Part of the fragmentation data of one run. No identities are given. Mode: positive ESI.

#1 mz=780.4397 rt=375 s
<pre>
63.975 ... 52
153.094 ... 48
226.952 ... 136
237.112 ... 54
247.126 ... 48
267.073 ... 49
335.125 ... 87
353.218 ... 69
367.224 ... 52
371.163 ... 54
398.130 ... 53
423.099 ... 67
465.232 ... 63
467.308 ... 54
470.229 ... 49
485.214 ... 51
521.810 ... 53
539.330 ... 59
566.021 ... 49
596.851 ... 51
603.262 ... 54
611.335 ... 49
645.396 ... 63
670.831 ... 67
739.531 ... 59
761.437 ... 52
777.467 ... 69
780.433 ... 999
</pre>

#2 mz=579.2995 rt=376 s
<pre>
245.078 ... 65
301.141 ... 999
302.144 ... 164
303.142 ... 66
354.229 ... 58
361.196 ... 47
576.428 ... 43
</pre>

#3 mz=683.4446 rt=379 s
<pre>
112.988 ... 746
135.085 ... 619
167.102 ... 732
217.082 ... 591
258.924 ... 591
263.107 ... 619
285.164 ... 647
288.930 ... 591
344.140 ... 619
355.260 ... 605
361.233 ... 999
383.273 ... 647
401.238 ... 647
403.193 ... 591
406.300 ... 788
456.737 ... 605
466.250 ... 619
469.151 ... 886
475.166 ... 605
499.442 ... 718
543.275 ... 591
598.233 ... 591
598.325 ... 619
662.188 ... 647
671.362 ... 591
679.477 ... 605
681.319 ... 647
681.392 ... 901
</pre>

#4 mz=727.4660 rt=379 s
<pre>
107.091 ... 95
132.988 ... 97
175.144 ... 77
179.114 ... 115
287.063 ... 82
301.141 ... 93
327.190 ... 78
328.368 ... 108
367.068 ... 75
370.856 ... 77
391.199 ... 80
405.267 ... 87
437.240 ... 106
438.256 ... 131
448.270 ... 80
461.163 ... 91
475.735 ... 78
521.883 ... 106
618.214 ... 93
628.340 ... 91
641.359 ... 146
643.331 ... 95
667.243 ... 87
669.336 ... 89
711.257 ... 78
718.398 ... 78
724.390 ... 78
727.458 ... 999
</pre>

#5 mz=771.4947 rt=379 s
<pre>
95.086 ... 87
115.077 ... 101
151.067 ... 103
164.067 ... 95
190.072 ... 99
196.042 ... 99
215.034 ... 95
226.951 ... 155
269.950 ... 95
304.215 ... 76
328.234 ... 93
385.149 ... 99
385.188 ... 83
404.849 ... 103
458.304 ... 76
465.163 ... 95
498.251 ... 83
499.246 ... 85
513.158 ... 78
555.328 ... 87
568.775 ... 97
581.365 ... 101
630.547 ... 76
637.331 ... 91
753.500 ... 83
755.501 ... 76
769.487 ... 118
771.487 ... 999
</pre>

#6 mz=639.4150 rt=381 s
<pre>
91.054 ... 54
123.993 ... 61
200.098 ... 58
202.153 ... 67
254.225 ... 58
263.130 ... 58
280.135 ... 72
305.220 ... 61
361.234 ... 106
363.887 ... 65
383.179 ... 62
389.085 ... 54
404.169 ... 61
409.235 ... 55
413.271 ... 56
422.035 ... 54
426.245 ... 54
439.132 ... 70
529.279 ... 65
533.482 ... 69
537.594 ... 63
538.351 ... 58
564.867 ... 79
568.386 ... 55
587.283 ... 76
600.319 ... 59
636.393 ... 58
639.408 ... 999
</pre>

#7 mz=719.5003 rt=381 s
<pre>
107.052 ... 79
218.121 ... 62
226.951 ... 72
258.112 ... 76
303.220 ... 69
343.218 ... 66
349.180 ... 62
350.859 ... 67
361.242 ... 91
420.259 ... 62
427.038 ... 81
430.264 ... 77
447.908 ... 72
454.268 ... 71
475.332 ... 82
506.262 ... 69
518.035 ... 81
573.308 ... 74
588.055 ... 66
607.189 ... 66
618.214 ... 62
641.832 ... 64
652.306 ... 74
677.207 ... 76
705.455 ... 79
717.322 ... 81
717.631 ... 67
719.491 ... 999
</pre>

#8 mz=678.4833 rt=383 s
<pre>
189.124 ... 383
231.064 ... 420
235.163 ... 514
247.203 ... 364
272.207 ... 430
292.132 ... 420
292.895 ... 588
292.963 ... 373
315.212 ... 401
318.234 ... 448
320.147 ... 411
384.840 ... 401
413.266 ... 458
455.232 ... 364
476.347 ... 392
486.218 ... 467
494.167 ... 495
500.674 ... 476
569.126 ... 401
592.352 ... 364
597.318 ... 765
642.365 ... 430
646.908 ... 392
658.317 ... 383
661.449 ... 560
663.414 ... 373
675.401 ... 541
678.482 ... 999
</pre>

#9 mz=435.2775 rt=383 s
<pre>
69.889 ... 338
79.047 ... 298
107.087 ... 314
111.111 ... 419
163.113 ... 322
172.112 ... 346
181.056 ... 411
193.115 ... 999
194.126 ... 338
195.107 ... 306
203.105 ... 435
220.085 ... 508
242.081 ... 298
251.217 ... 475
257.789 ... 330
276.113 ... 290
288.069 ... 298
302.144 ... 411
317.734 ... 306
347.223 ... 338
366.253 ... 677
371.240 ... 363
391.255 ... 330
402.739 ... 330
412.256 ... 354
429.217 ... 427
431.938 ... 322
433.271 ... 298
</pre>

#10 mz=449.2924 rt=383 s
<pre>
127.041 ... 79
142.078 ... 73
148.042 ... 65
163.110 ... 65
166.093 ... 79
191.104 ... 192
195.108 ... 96
197.075 ... 93
199.086 ... 65
209.111 ... 98
216.989 ... 65
226.133 ... 84
227.092 ... 79
251.220 ... 68
263.941 ... 79
267.214 ... 75
293.683 ... 66
305.175 ... 108
336.234 ... 84
337.147 ... 65
356.229 ... 91
358.886 ... 68
393.235 ... 66
446.284 ... 89
446.318 ... 70
447.008 ... 77
447.231 ... 79
449.289 ... 999
</pre>

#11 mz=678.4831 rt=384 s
<pre>
140.140 ... 337
193.125 ... 284
201.068 ... 397
221.139 ... 284
226.957 ... 410
250.224 ... 278
253.126 ... 318
314.158 ... 351
317.110 ... 298
320.247 ... 298
323.174 ... 284
329.162 ... 284
355.122 ... 318
413.162 ... 278
422.277 ... 344
429.683 ... 357
451.268 ... 291
451.830 ... 278
465.108 ... 331
508.225 ... 278
528.849 ... 284
564.281 ... 304
579.812 ... 278
618.423 ... 331
636.308 ... 291
643.349 ... 291
666.879 ... 324
678.482 ... 999
</pre>

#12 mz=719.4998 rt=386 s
<pre>
125.132 ... 19
131.067 ... 17
135.078 ... 24
150.007 ... 20
174.936 ... 20
175.130 ... 17
226.957 ... 21
231.144 ... 20
237.222 ... 19
239.157 ... 19
241.156 ... 20
304.847 ... 20
321.027 ... 20
348.168 ... 18
366.667 ... 18
511.734 ... 18
558.376 ... 20
566.309 ... 19
583.344 ... 19
597.333 ... 24
610.415 ... 20
659.298 ... 20
677.442 ... 22
698.702 ... 21
700.903 ... 21
714.771 ... 22
717.470 ... 29
719.490 ... 999
</pre>

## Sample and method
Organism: Cyanobacteria
MS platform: maXis
Study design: A collection of cyanobacterial samples (plate 31) analysed by LC-MS/MS on a maXis instrument for GNPS molecular networking. Runs are fractions or extracts of different cyanobacterial strains, with no designed comparison between conditions.
Method: maXis instrument
Data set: Cyanobacterial collection Plate31
MassIVE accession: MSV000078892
